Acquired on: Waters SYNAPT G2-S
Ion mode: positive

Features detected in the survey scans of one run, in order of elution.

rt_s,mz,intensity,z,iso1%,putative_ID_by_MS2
912,103.956,1.4e3,-,-,
919,832.239,6.0e4,1,83,
919,763.215,2.3e3,1,44,
928,209.154,4.5e3,-,-,
928,283.047,2.3e3,-,-,
928,192.888,1.3e3,-,-,
936,221.084,1.8e3,-,-,
941,341.017,5.0e3,1,38,
941,268.978,2.1e3,1,24,
941,806.725,1.5e3,1,59,
944,415.035,6.6e3,1,35,
944,356.070,4.3e3,-,-,
944,326.965,3.6e3,-,-,
944,841.667,3.3e3,1,54,
944,815.650,3.0e3,1,46,
944,820.734,2.8e3,1,64,
944,789.635,2.0e3,1,44,
944,209.169,1.9e3,-,-,
944,804.649,1.6e3,1,29,
944,830.667,1.5e3,-,-,
944,827.649,1.4e3,-,-,
944,400.983,1.3e3,1,36,
948,803.648,3.2e3,1,33,
948,829.665,3.0e3,1,43,
948,782.719,2.9e3,1,66,
948,794.718,2.2e3,1,79,
948,809.738,2.2e3,-,-,
948,834.747,2.1e3,1,84,
948,768.704,2.0e3,1,49,
948,503.106,1.7e3,-,-,
948,846.749,1.6e3,1,52,
948,801.691,1.5e3,1,46,
948,787.675,1.3e3,1,52,
953,796.735,5.3e3,1,51,C49H98NO6+
953,822.751,4.8e3,1,71,
953,817.663,4.6e3,1,56,
953,848.764,4.2e3,1,75,
953,808.738,2.4e3,-,-,
953,841.658,1.6e3,-,-,
953,324.986,1.5e3,-,-,
953,827.708,1.5e3,1,43,
956,355.069,1.0e4,-,-,
956,810.751,5.4e3,1,55,TG 47:0; C50H96O6 [M+NH4]+
956,843.679,4.7e3,1,36,
956,848.769,4.0e3,1,80,
956,836.766,4.0e3,-,-,
956,831.679,3.8e3,1,62,
956,837.768,3.5e3,-,-,
956,266.999,2.9e3,-,-,
956,834.756,2.1e3,-,-,
956,417.034,1.8e3,-,-,
956,815.705,1.4e3,1,54,
961,824.766,6.7e3,1,57,
961,845.696,5.4e3,1,59,
961,551.501,2.0e3,1,42,
961,577.517,1.4e3,1,35,
964,429.087,2.1e3,-,-,
964,829.726,1.4e3,1,83,
969,838.780,3.8e3,1,43,
969,689.194,1.5e3,-,-,
973,207.032,2.7e3,-,-,
973,722.505,1.7e3,-,-,
976,209.165,2.5e3,-,-,
981,357.012,2.7e3,1,36,
989,801.246,2.1e3,-,-,
989,149.024,1.8e3,-,-,
993,310.201,2.0e3,-,-,
993,371.064,1.8e3,-,-,
998,551.629,3.0e3,1,26,
998,297.046,2.0e3,-,-,
998,837.243,1.9e3,-,-,
1018,610.182,2.7e4,1,56,
1018,536.163,6.1e3,1,56,
1026,758.219,5.8e4,1,71,
1026,685.201,3.6e4,-,-,
1026,762.216,7.2e3,1,39,
1030,687.199,1.3e4,-,-,
1030,612.180,1.1e4,1,45,
1030,283.175,1.3e3,-,-,
1041,688.197,6.0e3,-,-,
1041,357.067,2.4e3,-,-,
1055,684.200,5.6e4,-,-,
1055,686.199,3.0e4,-,-,
1055,761.218,1.6e4,-,-,
1055,538.162,2.4e3,1,35,
1058,195.157,1.3e3,-,-,
1062,614.179,2.2e3,-,-,
1062,664.454,1.4e3,-,-,
1066,308.185,2.5e3,-,-,
1066,343.992,1.9e3,-,-,
1070,124.087,1.3e3,-,-,
1075,209.171,4.7e3,-,-,
1078,763.217,2.6e3,-,-,
1090,689.197,2.1e3,-,-,
1098,237.196,1.4e3,-,-,
1123,209.165,1.3e3,-,-,
1132,327.201,1.4e3,-,-,
1135,763.223,1.4e3,-,-,
1140,722.517,1.4e3,-,-,
1140,219.187,1.4e3,-,-,
1172,727.224,1.3e3,-,-,
1184,751.230,3.2e3,-,-,
1232,153.090,1.7e3,-,-,
1245,725.226,3.5e3,1,70,
1249,804.238,1.3e3,-,-,
1338,836.248,1.5e3,-,-,
1407,688.203,1.7e3,-,-,
1415,725.232,1.4e3,-,-,
